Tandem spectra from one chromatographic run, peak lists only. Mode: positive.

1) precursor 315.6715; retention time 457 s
91.0934  38.6
129.0583  32.5
166.9980  44.2
174.0514  59.4
175.0609  62.4
177.0042  36.1
180.9405  52.3
182.9905  32.5
185.0044  42.6
202.0224  32.5
203.1747  34.5
207.0374  32.5
209.0795  54.8
212.8067  33.0
227.0917  54.3
238.1081  32.5
245.0975  60.9
249.0940  31.5
255.1212  50.8
260.9539  36.1
273.1279  100.0
275.7816  34.5
277.9055  34.0
278.9041  33.5
287.1165  36.1
294.9089  50.2
303.3244  39.6
313.1875  34.5

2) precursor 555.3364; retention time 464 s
108.9739  4.6
159.0611  4.2
169.0442  4.6
187.0561  9.1
211.1246  29.7
212.1268  6.7
239.1541  5.1
245.0248  4.9
251.0398  7.1
256.1278  4.6
268.1613  7.1
270.1808  4.5
288.1925  4.0
357.1783  29.0
358.1812  19.1
385.2135  25.2
386.2036  7.5
409.2823  54.5
410.2873  20.2
411.2879  12.1
423.1863  5.6
535.3185  8.5
537.3308  6.5
538.2281  4.2
539.3199  4.4
553.3261  4.8
553.4841  4.6
555.3366  100.0

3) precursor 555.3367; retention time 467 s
211.1232  21.8
211.1503  9.2
215.1606  10.1
250.1688  13.9
262.1118  9.9
272.1910  15.6
282.1433  8.8
286.1736  14.7
297.8929  8.9
301.0907  8.8
313.0922  15.0
340.8472  9.1
357.1789  34.4
378.0358  10.9
386.2076  11.2
390.2335  9.3
409.2808  54.2
412.1991  16.9
415.2828  8.8
464.8069  12.4
465.2487  8.8
537.3357  37.1
538.3362  12.5
538.3942  10.7
539.1422  9.1
552.3476  8.8
553.3539  13.6
555.3347  100.0

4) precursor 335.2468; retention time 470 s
70.0029  15.8
78.0203  13.6
96.0883  12.9
105.0686  13.6
118.9882  13.4
127.0505  13.4
142.9507  13.6
183.0750  15.1
195.0880  13.4
199.0592  13.1
201.0990  13.4
206.9944  18.0
219.9071  13.6
224.1203  100.0
225.1275  18.2
230.9228  14.1
237.0963  15.5
237.8289  14.6
259.9138  13.1
277.8953  21.1
291.8849  14.8
293.1715  39.8
295.1904  17.5
311.1799  30.6
312.1862  25.2
313.2039  13.4
331.2083  13.6
332.2142  16.7

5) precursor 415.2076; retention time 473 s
103.8996  7.3
107.0050  6.7
112.9864  16.0
130.9962  10.9
137.0146  10.8
155.0252  10.7
158.9919  7.1
163.1402  11.7
175.0639  7.2
228.2015  7.5
231.0800  6.7
232.9311  7.6
259.1288  6.9
263.8666  8.2
291.1378  8.5
295.1863  92.3
296.1884  32.6
313.1965  100.0
314.2035  6.9
323.8566  7.0
331.2081  93.5
332.2066  15.5
341.2109  7.2
345.2311  7.3
345.3051  6.8
370.0919  6.7
383.0839  7.4
389.1968  7.4

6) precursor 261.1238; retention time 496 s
73.0577  7.5
81.9369  7.6
91.8906  8.4
122.9059  7.6
130.0610  11.9
133.0589  7.1
134.9354  7.6
136.0328  7.7
146.0540  11.9
147.0633  27.5
151.0553  9.7
152.9937  7.6
156.0735  7.7
160.0646  7.1
162.0479  7.7
167.9685  7.1
174.0490  12.2
175.0578  100.0
176.0605  20.6
188.0657  25.9
189.0721  13.8
198.9218  8.4
203.7592  8.2
204.0943  10.8
223.1102  7.2
234.8293  9.4
236.9432  11.2
258.1532  7.3

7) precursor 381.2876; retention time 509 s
94.1041  14.7
129.0808  14.4
135.1111  14.7
168.0381  15.2
172.9518  14.4
186.9982  15.5
199.0901  15.2
216.2414  17.4
219.0879  16.3
223.8416  17.9
232.8947  15.8
257.1315  17.7
279.2242  20.1
295.0742  15.0
295.1853  100.0
296.1926  15.2
300.8181  15.2
311.9307  17.4
313.1945  87.2
314.1927  17.9
317.2295  15.5
321.2025  27.8
327.6656  16.3
331.2051  50.5
333.2258  17.7
336.1849  15.0
341.2280  14.4
360.2383  16.3

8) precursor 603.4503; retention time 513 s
152.0249  5.3
176.0311  5.4
177.1597  6.1
204.8253  5.9
227.1690  7.7
270.2569  5.6
278.0323  5.4
285.9952  5.6
286.1702  7.7
287.1805  6.0
302.8604  5.8
321.1513  5.4
321.1994  100.0
322.2081  10.2
323.2151  5.3
327.2184  8.5
335.1937  6.1
339.2106  94.4
340.2148  29.6
342.2257  5.5
357.2222  31.3
358.2261  22.1
421.7567  5.8
465.7379  9.4
466.2388  5.8
503.3585  5.3
564.3541  8.3
600.2538  6.1

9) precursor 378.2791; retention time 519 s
132.9924  57.7
135.0001  53.9
147.1137  59.6
223.0459  91.4
227.9672  48.1
240.9093  52.9
241.0668  62.5
245.1528  51.0
245.8804  48.1
268.2725  50.0
284.0811  54.8
294.8727  55.8
294.8966  51.9
295.1822  100.0
309.0567  60.6
313.0417  61.5
313.1935  72.1
316.8540  58.6
323.2221  49.0
324.1788  60.6
331.2023  50.0
339.2297  57.7
341.2297  84.6
343.1646  50.0
355.2254  48.1
365.1494  55.8
376.3065  92.3
378.2763  60.6

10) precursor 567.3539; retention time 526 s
78.1011  8.4
218.0675  7.5
221.8434  10.1
226.9469  26.4
253.8600  7.7
253.9170  10.1
269.1071  8.4
277.1702  100.0
278.1725  20.7
279.1832  14.4
284.1548  9.6
286.1695  14.0
288.1977  7.5
313.1574  8.2
327.1507  59.9
327.2157  9.1
328.1592  18.3
329.1695  16.5
331.1725  7.1
345.2274  11.4
370.8615  7.1
375.3297  7.1
423.7811  7.9
431.1766  7.5
456.1680  7.9
531.0122  8.1
545.1581  8.2
565.3250  8.1

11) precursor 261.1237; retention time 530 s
66.9060  5.9
130.0568  6.5
131.0635  7.1
146.0565  20.7
147.0622  13.0
148.0706  7.5
151.0015  8.1
156.8847  6.2
158.0554  6.9
175.0576  100.0
176.0640  15.3
177.0671  6.8
178.0610  7.4
186.0540  8.0
188.0646  34.5
198.9947  8.7
200.9242  8.0
201.0708  9.2
202.0786  8.4
203.0925  7.4
215.1577  7.6
216.0894  6.8
227.2620  6.4
235.1280  6.1
248.9371  6.4
257.0741  7.1
257.8560  6.1
261.1241  12.2

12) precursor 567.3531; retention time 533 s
148.8874  4.5
160.8659  4.6
183.9049  4.8
188.8086  5.0
225.9206  5.3
226.9451  11.1
243.1062  4.3
244.1680  4.5
244.8242  4.4
250.1751  4.6
260.8286  4.4
261.0792  5.1
277.1707  100.0
278.1723  34.7
285.1650  4.7
286.1696  13.6
288.1883  10.5
299.1094  5.2
313.1714  8.0
326.1391  5.1
327.1518  73.6
329.1560  7.3
344.8515  5.1
357.1549  4.8
427.2070  4.7
493.1867  5.0
527.3609  4.4
567.3536  8.7

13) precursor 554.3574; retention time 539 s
111.1147  6.7
144.0682  6.7
155.1778  6.3
163.1113  7.1
166.0894  5.9
189.0328  5.4
260.1672  5.9
272.1578  6.1
276.1501  6.2
285.2254  6.5
288.9194  6.1
295.1973  7.9
313.1720  5.4
375.0330  5.9
385.1734  5.6
409.2371  6.3
422.2266  5.4
460.8487  5.6
464.7597  5.4
473.1157  5.5
482.8040  6.6
551.3409  11.2
551.3780  8.2
551.5625  5.5
552.3484  5.6
552.3822  12.3
552.6655  6.5
554.3581  100.0

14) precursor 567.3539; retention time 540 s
131.9371  9.8
153.1231  8.5
158.9584  11.3
226.9432  34.6
227.1241  7.0
233.0708  7.9
244.0375  7.4
259.2985  7.9
272.1942  11.7
277.1680  100.0
278.1720  35.3
279.1819  33.2
280.1900  13.6
300.0734  7.6
300.2285  7.0
313.1734  10.7
327.1512  54.9
328.1548  24.9
329.1392  12.6
329.1637  24.6
330.1718  9.5
357.3429  7.0
384.9119  7.5
390.8504  7.8
467.3103  7.5
523.3353  8.1
532.3520  16.8
532.8511  18.4

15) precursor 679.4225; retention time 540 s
226.9442  8.4
288.9258  5.4
313.2740  5.4
342.8773  6.4
349.2585  6.0
350.2719  6.5
364.1657  5.3
365.1190  6.2
367.3077  7.8
388.8359  6.2
423.1846  5.3
441.8384  6.5
461.2715  6.1
463.0846  5.5
479.3271  5.7
491.3130  9.9
505.3358  13.0
510.7891  5.6
537.4699  11.5
548.6514  5.3
548.7632  5.6
589.3779  6.5
609.2588  8.0
620.5585  5.4
638.2630  5.4
654.2462  6.2
677.4211  7.6
679.4223  100.0

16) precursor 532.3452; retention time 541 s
104.9993  8.0
144.0753  7.4
153.1256  10.2
177.1121  7.7
188.0959  8.6
229.1459  6.2
250.0461  6.2
302.2065  7.9
312.8271  8.1
326.2018  6.8
329.2120  7.1
330.2377  8.1
350.1676  6.6
358.1292  6.3
378.2098  6.8
382.0102  7.2
398.2108  6.3
398.9852  9.0
404.7108  7.0
407.1875  7.6
437.8255  7.6
449.7800  6.2
465.2004  10.7
466.2373  7.0
468.1061  7.9
498.3906  6.3
525.2573  7.0
532.3443  100.0

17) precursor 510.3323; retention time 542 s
111.1126  3.3
144.0753  4.0
166.0842  3.5
184.8853  2.9
204.1625  3.5
218.1615  3.2
270.0673  3.0
285.2725  2.9
299.1630  3.6
304.9026  3.3
313.2459  3.5
325.1250  3.4
336.2433  3.8
337.2580  3.0
341.2329  5.3
342.2845  4.1
343.0615  3.1
345.2603  3.3
345.7709  3.4
366.8618  3.0
370.8653  4.7
412.7492  3.2
416.8001  2.9
422.8072  3.1
424.2890  3.9
487.3337  2.9
507.3123  3.1
510.3316  100.0

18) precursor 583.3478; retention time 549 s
163.9711  4.2
172.0557  3.9
177.0459  4.5
203.1322  4.3
242.9326  5.5
269.1398  4.3
277.1704  5.4
288.0110  4.0
304.8748  4.0
308.9029  4.9
329.1651  4.0
352.8564  4.1
382.8177  4.4
385.0563  4.1
408.2920  4.0
415.1638  6.6
417.1697  4.6
420.8952  5.0
431.1298  4.6
435.4606  4.0
454.3474  4.3
487.3249  5.7
522.3575  4.3
528.3022  4.3
541.1484  4.8
580.5838  4.0
581.7970  5.3
583.3496  100.0

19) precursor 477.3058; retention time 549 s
110.1377  13.2
113.1281  14.0
153.0597  35.1
154.0574  15.4
171.0570  20.1
219.7626  14.0
244.0002  13.2
262.8885  12.3
265.1670  12.7
303.1131  11.5
304.0592  13.2
334.8624  14.2
342.1999  11.5
365.1812  22.5
366.1876  12.7
369.1589  13.2
371.1565  11.5
374.8404  11.5
381.6876  11.3
395.2276  12.5
410.1711  13.0
450.9703  13.2
456.1595  13.0
472.9816  10.8
474.3260  14.7
474.4405  13.2
475.2727  11.5
477.3062  100.0

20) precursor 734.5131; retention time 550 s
145.0894  5.7
158.9568  5.9
182.8652  5.6
184.0641  6.5
189.1449  6.2
221.1832  7.5
234.2292  7.5
263.2304  6.0
282.2682  5.7
301.2495  7.4
320.2692  8.0
327.2192  6.1
339.9555  6.8
353.2712  5.5
454.2838  5.7
460.1871  5.7
463.1950  13.0
466.2059  6.0
575.0901  6.0
575.4862  100.0
576.0731  5.6
576.4900  41.8
577.4996  13.3
589.5190  5.7
603.4059  5.6
625.9114  6.1
644.7315  6.1
731.5210  6.7

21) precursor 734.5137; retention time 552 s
184.0706  17.1
226.9439  17.4
237.2127  15.5
239.2297  14.3
264.2383  18.0
286.2610  15.2
300.2802  15.5
325.2075  14.6
330.2486  15.2
330.9067  18.5
368.6737  14.9
418.2673  18.5
465.1972  15.7
499.7726  18.5
510.4025  16.0
513.7739  19.4
560.2242  20.8
575.4886  100.0
576.4892  92.4
576.5411  17.4
577.4980  21.6
580.7899  17.1
589.5137  20.2
590.5085  28.4
590.5808  14.9
591.5179  16.6
716.5194  14.6
732.4435  24.4

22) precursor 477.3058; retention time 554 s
104.9993  13.8
108.8431  16.9
109.0985  15.3
125.0563  41.1
132.0239  15.0
135.0395  31.3
153.0489  96.6
171.0604  43.6
172.0792  15.3
193.0438  22.1
213.1144  13.5
223.1221  14.1
228.7487  17.2
244.8367  15.3
276.1814  18.7
343.2125  14.4
344.8136  13.5
350.3203  16.3
365.1827  36.5
383.0450  15.6
417.2972  15.6
418.2633  30.1
418.3027  13.8
457.3412  15.0
474.3104  15.6
474.3755  15.3
475.2950  37.7
477.3062  100.0

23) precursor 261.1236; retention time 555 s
76.9295  5.9
82.9446  6.5
89.9806  6.9
102.9852  7.3
109.0902  6.9
115.0466  6.7
120.0951  6.5
124.9185  7.4
130.0635  7.4
133.0475  6.3
141.1372  5.8
147.0628  8.0
162.0476  12.2
168.2005  9.6
170.0500  6.1
174.0548  7.5
175.0584  100.0
176.0605  13.1
181.1665  6.8
188.0648  13.7
189.0726  11.5
198.0894  7.5
228.0903  6.7
244.7900  6.2
246.1101  5.9
246.3110  7.4
247.1046  7.8
261.1236  14.2

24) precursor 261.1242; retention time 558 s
90.9189  9.1
93.0094  10.3
104.0435  8.8
121.0430  8.5
132.0833  9.3
141.9915  9.0
142.9411  8.2
143.0625  7.9
146.0613  9.8
147.0647  26.3
148.0731  7.1
159.0370  8.7
164.0985  7.7
175.0580  100.0
176.0649  10.3
177.0591  7.4
183.0643  9.5
185.1153  7.6
188.0638  23.2
189.0728  12.1
200.1102  7.4
202.0828  7.7
234.1013  7.9
234.1896  7.6
246.1082  9.1
259.0391  7.6
259.1576  7.3
261.1269  23.8

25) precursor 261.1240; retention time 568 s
80.9139  4.9
93.0538  7.0
104.0537  6.2
121.0934  4.4
130.0589  3.6
133.0452  4.7
146.0550  5.8
147.0708  4.4
147.1861  4.6
148.0706  4.3
151.0626  5.6
157.0591  5.9
158.0528  5.3
171.8757  6.7
174.0469  4.4
175.0575  100.0
176.0584  10.2
186.0474  9.5
188.0657  9.0
189.0748  5.9
210.9826  4.9
215.1110  5.3
217.0817  4.9
232.1001  3.9
244.1121  3.7
248.1207  4.5
249.1223  5.6
259.1480  3.9

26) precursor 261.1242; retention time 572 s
55.9751  8.7
94.9744  9.4
105.0645  7.0
121.0343  9.0
125.0341  8.2
129.8911  8.7
130.0612  7.5
131.9576  10.2
146.0601  10.3
147.0609  12.8
155.1679  9.6
158.0503  8.7
164.1418  9.9
172.0677  8.7
174.0443  7.0
175.0323  9.4
175.0569  100.0
176.0701  9.0
185.0774  8.1
187.0567  8.5
188.0677  11.3
189.0702  8.5
206.0683  9.3
217.1374  9.7
234.1044  11.6
247.1202  10.9
248.1285  9.0
261.1250  40.3

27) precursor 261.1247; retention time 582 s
55.8918  11.7
79.8706  9.6
96.0220  8.1
145.8931  8.4
146.0517  15.3
147.0667  8.3
156.9395  7.8
159.0679  11.9
161.0425  6.3
174.8640  10.1
174.9850  11.2
175.0576  100.0
176.0631  16.0
177.0644  7.8
188.0688  16.3
189.0716  8.4
195.8980  9.2
201.0708  6.4
202.0733  7.9
203.0896  7.3
219.0997  9.2
245.1107  12.5
246.1223  11.9
247.1231  7.6
259.1160  6.6
259.1467  6.9
259.1800  7.8
261.1269  37.1

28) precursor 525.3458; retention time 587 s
69.0063  7.1
215.0205  7.8
234.2170  9.2
254.9799  6.4
257.0773  6.8
259.1416  7.0
263.1937  7.1
271.1896  6.2
275.2236  7.3
285.0844  7.3
285.1430  100.0
286.1398  12.2
287.1398  13.8
303.1512  6.6
312.1696  13.2
313.1726  80.3
314.1786  11.3
314.2500  7.1
315.1648  29.6
315.7291  7.8
321.8623  7.7
322.8565  11.0
326.1515  6.6
345.8190  7.4
414.8249  6.6
421.4586  6.4
522.2620  10.0
525.3406  41.6

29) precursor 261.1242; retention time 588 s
60.9548  7.6
74.0060  6.4
132.8456  7.6
146.0543  19.8
147.0618  20.8
157.1414  8.6
158.0553  7.3
160.0621  6.1
162.0489  7.3
174.1178  6.9
175.0576  100.0
175.0850  8.0
176.0616  15.9
177.0707  9.9
178.1115  7.4
187.1206  7.0
188.0642  19.1
189.0678  24.9
190.0816  6.6
202.0818  6.0
204.0886  7.9
222.1219  6.0
230.1133  7.6
232.8674  7.6
233.1011  9.2
246.0863  5.8
248.1253  8.2
261.1273  5.7

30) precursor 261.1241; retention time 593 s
73.9359  9.0
93.0593  9.7
94.0636  9.2
104.0435  9.7
110.9596  9.5
125.8874  11.0
133.0485  21.4
138.0937  12.6
146.9087  12.2
147.0605  9.4
156.0661  9.0
157.0840  9.5
158.0634  10.8
159.0615  9.4
162.1930  9.7
175.0575  100.0
176.0619  39.0
187.0526  10.4
188.0638  17.8
189.0656  11.0
200.8762  12.2
202.7723  10.8
222.1160  11.5
236.2518  10.1
245.1107  14.0
249.1285  9.0
259.0872  13.1
261.1237  32.7

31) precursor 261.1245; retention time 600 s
52.9762  6.9
97.9948  8.3
118.1241  6.6
121.0562  8.2
131.0771  8.2
133.0498  7.7
146.0534  8.8
147.0616  9.1
152.8107  7.8
156.8797  7.2
159.0646  6.7
161.9069  10.7
171.1073  8.8
175.0244  8.5
175.0586  100.0
176.0633  22.4
177.0644  17.6
188.0659  17.4
191.0729  7.5
208.9363  7.4
216.0981  10.1
219.1556  7.5
232.1667  8.2
235.1219  6.6
245.1138  7.4
249.1223  7.4
259.1128  6.6
261.1251  29.0

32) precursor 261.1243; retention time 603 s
52.9501  6.8
54.9693  8.7
78.9683  6.8
130.0612  6.1
141.1064  8.2
142.0555  6.9
146.0565  9.6
147.0631  15.4
148.0658  5.2
148.1287  3.1
160.0193  8.8
175.0575  100.0
176.0576  14.2
177.0644  8.8
178.2176  6.6
184.0695  9.4
187.0507  8.0
188.0674  7.1
189.0747  7.9
189.8897  5.4
201.1046  10.4
202.0818  5.4
245.1134  9.8
246.0957  6.6
248.1259  7.2
253.8695  5.0
261.1231  24.4

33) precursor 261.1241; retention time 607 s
73.0186  14.2
74.9708  15.6
97.0324  18.2
120.0777  14.5
121.0999  13.1
129.0560  17.6
147.0631  27.1
147.8601  18.2
148.0706  27.4
152.9706  16.8
174.0495  14.5
174.1256  13.1
175.0575  78.7
176.0586  100.0
177.0658  15.4
187.0499  15.1
188.0660  70.6
192.1301  17.9
212.1080  14.8
217.0788  14.5
219.1173  14.2
230.0872  16.2
244.1121  13.4
247.1233  15.1
248.1249  16.8
249.1128  17.0
259.1303  14.0
261.1225  41.3

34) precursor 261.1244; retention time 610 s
50.0190  7.9
58.9268  6.7
72.0969  6.7
92.8809  7.5
147.0630  6.2
148.0561  7.7
148.0779  7.7
158.0553  6.0
162.0512  7.1
175.0572  100.0
176.0621  38.0
177.0671  9.1
177.1438  6.0
186.0528  5.7
188.0640  13.8
189.0697  5.8
203.0840  6.8
216.1069  6.2
219.1056  8.7
230.1316  6.2
233.1011  7.4
238.9928  5.4
246.1144  6.1
247.1147  7.8
248.1206  12.5
249.1254  9.4
249.7820  7.9
261.1246  18.4

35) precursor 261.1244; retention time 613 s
76.0580  9.1
105.1277  8.4
114.0057  9.7
119.0642  7.2
146.0530  25.1
147.0124  7.1
147.0582  8.0
158.0528  8.7
159.0646  7.2
162.0436  7.8
162.8650  7.7
174.9718  8.6
175.0574  100.0
176.0586  14.3
177.0988  7.4
188.0648  31.4
189.0754  15.5
191.9372  7.2
194.0981  7.5
200.1032  7.2
201.0680  8.1
202.1468  9.6
204.0915  7.2
212.2471  9.6
233.1102  7.7
246.1074  8.0
248.1207  16.5
261.1229  16.8

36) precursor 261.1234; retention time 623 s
91.0517  9.4
93.0113  7.5
146.0541  10.4
147.0619  25.0
155.1035  10.4
158.9066  13.6
159.0609  13.9
162.0565  14.5
168.1902  12.2
172.0688  8.3
172.1914  11.5
174.0522  9.4
175.0571  100.0
176.0636  11.5
177.0644  10.9
187.0580  9.8
188.0642  28.4
189.0755  23.4
190.0769  13.0
204.0659  11.9
222.1190  10.9
233.1801  8.3
244.1338  14.5
246.1082  8.3
247.1138  12.6
248.1343  9.0
259.1160  10.4
261.1230  21.1

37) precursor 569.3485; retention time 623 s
52.9849  11.8
81.9909  10.3
122.0957  14.2
129.9796  9.7
158.9586  40.3
175.0665  8.2
193.0797  14.2
221.0087  9.7
226.9446  100.0
227.9491  18.9
260.1544  9.2
282.1333  8.6
286.1668  10.5
300.8733  11.2
302.1650  10.1
304.1910  9.7
311.1057  9.4
341.8578  10.7
355.1879  9.0
387.2216  10.7
401.1972  10.3
426.2661  9.9
444.0739  8.8
466.8332  12.4
499.3324  11.2
522.9622  9.4
566.3658  9.4
567.3593  10.7

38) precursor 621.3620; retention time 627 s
135.1193  4.5
173.0800  4.2
226.9382  3.8
240.9155  3.5
263.1917  10.5
264.1891  3.7
277.1872  3.5
313.1716  100.0
313.2283  3.5
314.1759  14.5
315.1680  3.8
316.1888  4.4
334.1639  3.6
413.7480  4.3
480.0067  3.7
499.7058  3.6
501.0941  3.8
553.3751  91.1
554.1628  4.0
554.2330  3.8
554.3793  26.0
555.3748  5.2
556.3797  4.1
557.3784  3.5
619.2660  3.7
619.3588  7.9
619.4244  3.7
619.4987  5.0

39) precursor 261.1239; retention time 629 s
50.0668  6.7
87.0632  5.7
91.0023  6.7
102.8782  7.0
105.0523  9.2
105.0931  6.4
109.0092  8.7
109.1172  7.0
119.0663  6.1
130.0680  5.8
133.0498  5.8
146.0534  12.5
147.0619  15.4
148.0658  7.9
161.0400  5.6
162.0537  9.1
175.0571  100.0
175.9150  6.5
187.0496  6.0
188.0685  14.3
201.1075  6.9
246.1113  5.8
246.1425  9.3
247.1077  7.1
248.1211  17.0
258.1308  7.1
259.0103  10.6
261.1219  16.2

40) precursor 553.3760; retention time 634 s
263.1925  7.1
312.1639  2.0
313.1714  100.0
314.1754  14.5
315.1751  6.1
553.3741  23.7

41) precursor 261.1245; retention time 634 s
85.9974  8.9
114.0036  15.9
119.0707  15.0
130.0624  10.4
133.0475  19.3
145.0463  12.6
147.0580  13.5
147.0736  14.3
158.0528  15.7
159.0571  9.7
163.9202  8.5
170.0889  11.6
175.0573  100.0
176.0602  34.8
176.0918  11.4
183.0078  11.6
188.0639  20.8
189.0735  15.7
190.0815  14.7
231.0860  9.7
231.9243  10.9
233.1042  12.6
238.0099  14.0
244.1307  11.4
245.1115  9.4
246.1269  17.9
248.1201  24.2
261.1220  24.6

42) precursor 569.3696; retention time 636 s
75.0742  3.2
113.8571  3.5
129.9841  3.5
158.9600  16.5
162.9996  3.6
197.9747  3.2
226.9459  86.8
227.9490  6.4
235.0091  3.2
264.2609  3.8
313.1743  10.1
316.1675  3.4
324.8668  3.8
327.1848  21.9
327.2174  3.6
329.1619  4.6
365.1266  5.1
393.3082  3.2
432.8372  3.2
465.3216  3.7
509.8006  3.3
517.2060  3.3
561.4018  3.2
566.8592  3.6
567.3914  5.4
567.5466  3.2
567.7726  3.2
569.3685  100.0

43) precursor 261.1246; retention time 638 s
59.0078  12.1
76.0736  13.1
141.8612  13.9
146.0565  12.9
147.0632  37.3
154.0401  12.3
162.0512  15.9
163.1266  13.4
174.0495  12.1
175.0579  100.0
176.0628  51.9
177.0607  15.7
185.0503  13.1
188.0656  19.3
189.0752  13.9
198.1006  13.4
209.1031  14.1
210.9682  12.9
214.1173  12.3
229.8872  18.8
234.1287  13.1
245.1112  13.4
247.1139  13.6
248.1218  22.9
251.0693  16.7
256.0196  12.1
259.1275  28.3
261.1226  25.5

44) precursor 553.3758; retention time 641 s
113.1366  2.6
142.1171  2.4
158.9536  2.1
182.0108  2.1
196.1012  2.1
208.7696  2.4
252.9006  2.2
263.1906  11.6
274.1917  2.4
281.8594  2.1
282.0798  2.1
286.3519  2.3
286.7458  2.3
302.2169  2.4
307.7538  2.3
312.1638  3.4
313.1720  100.0
314.1761  24.8
315.1684  6.8
366.8999  2.1
370.1393  2.9
402.8523  2.3
551.3354  8.9
553.3755  27.0

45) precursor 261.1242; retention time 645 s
73.9137  9.2
103.9421  8.3
118.0571  7.5
145.9412  10.6
146.0588  9.5
147.0365  7.5
147.0631  29.3
158.0903  5.8
161.0349  8.0
174.7929  8.3
175.0575  100.0
176.0665  17.9
177.0644  6.1
188.0701  16.1
189.0708  16.5
189.8349  6.4
190.0816  8.1
191.2049  6.6
196.0149  9.7
201.0680  7.2
202.0846  8.3
225.0157  8.7
229.1008  7.8
244.1158  9.5
245.1138  10.5
248.1218  5.9
259.1167  8.7
261.1270  17.5

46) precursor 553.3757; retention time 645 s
156.8647  4.4
199.0817  3.7
216.9147  3.8
218.8318  4.4
226.9440  6.8
235.8789  5.8
240.9093  4.2
252.3031  3.7
258.1436  4.0
263.1906  6.2
264.1930  4.2
279.0082  4.5
304.1252  4.8
307.6805  4.0
313.0804  4.5
313.1716  100.0
314.1750  25.4
315.1702  6.2
316.1691  6.7
424.4160  4.2
476.7793  3.8
482.8128  4.0
514.3511  4.5
529.3176  3.8
550.6243  4.1
551.3432  11.2
551.6211  5.1
553.3781  30.5

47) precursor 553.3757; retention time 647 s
158.9568  4.7
173.0773  5.1
216.9150  5.1
226.9474  6.1
227.8861  5.6
263.1912  17.8
265.9612  5.0
286.1712  12.8
291.9392  5.9
302.8708  5.4
309.3435  6.0
313.1732  100.0
313.7354  4.8
314.1757  20.2
315.1683  5.3
364.2947  5.3
380.1735  5.7
405.3073  5.8
420.8503  6.5
454.1311  4.8
511.4231  5.5
512.3591  4.9
514.9918  5.4
550.6022  9.8
551.3442  5.6
551.4277  6.0
551.6088  4.9
553.3753  30.3

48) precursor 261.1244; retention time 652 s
91.9936  11.1
127.9241  17.1
130.0616  20.8
131.1113  14.5
146.0565  51.7
147.0612  19.1
153.8353  10.4
158.0528  12.3
171.1360  9.9
175.0585  100.0
176.0621  38.4
187.0526  26.6
188.0651  9.7
189.0736  10.6
200.0961  12.3
201.1329  11.4
218.1821  8.0
221.8167  10.9
223.8029  12.8
228.2796  17.9
231.1254  8.7
232.1092  14.5
234.1165  7.7
245.1105  24.2
246.1085  12.6
247.1108  13.0
248.1249  14.2
261.1270  41.6

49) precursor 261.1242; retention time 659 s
53.0500  12.4
58.0506  10.1
60.9114  9.9
128.0592  8.8
128.9995  8.5
137.9324  7.6
144.8212  11.3
146.0585  9.2
147.0607  7.9
159.0797  7.4
159.8558  11.2
175.0572  100.0
176.0572  9.9
177.0644  9.5
187.7932  8.5
188.0620  24.1
200.0595  8.1
204.0943  8.1
234.1137  9.4
235.0792  9.5
244.1004  8.1
245.1106  7.4
246.1082  11.2
246.9951  8.5
247.0748  9.0
248.1266  10.4
253.9963  7.4
261.1245  27.1

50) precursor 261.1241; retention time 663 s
61.0356  19.8
63.9029  17.4
94.9337  16.8
105.9000  20.7
124.1039  19.5
124.8918  12.6
146.0541  13.8
147.0638  13.2
150.9453  16.8
159.0897  13.2
160.0646  16.8
160.8406  15.0
174.0994  23.9
175.0575  100.0
176.0602  38.0
183.1369  21.6
188.0676  33.5
191.0811  13.2
217.1344  12.0
222.0952  12.0
225.1947  14.4
232.1061  18.9
236.2732  13.5
246.1063  16.2
249.1264  12.3
259.1128  13.5
259.1384  16.2
261.1225  82.6

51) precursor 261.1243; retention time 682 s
60.9362  12.1
80.8995  13.8
90.9739  11.4
93.0900  10.3
120.9139  13.3
121.0036  10.5
133.0773  13.8
146.0541  15.4
147.8142  16.1
161.0097  11.0
163.9074  15.8
175.0581  100.0
176.0152  9.6
176.0617  23.8
186.0528  12.8
188.0650  20.5
197.9047  13.0
205.0872  17.5
216.9176  11.7
222.0330  13.0
224.7591  17.9
234.1034  14.5
244.0841  11.7
246.1206  11.4
248.1207  29.4
249.1222  12.4
249.1599  11.2
261.1239  29.6

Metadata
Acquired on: maXis
This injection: method: maXis; run type: blank
Data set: Pseudomonas aeruginosa clinic isolates crude extraction Dataset
Repository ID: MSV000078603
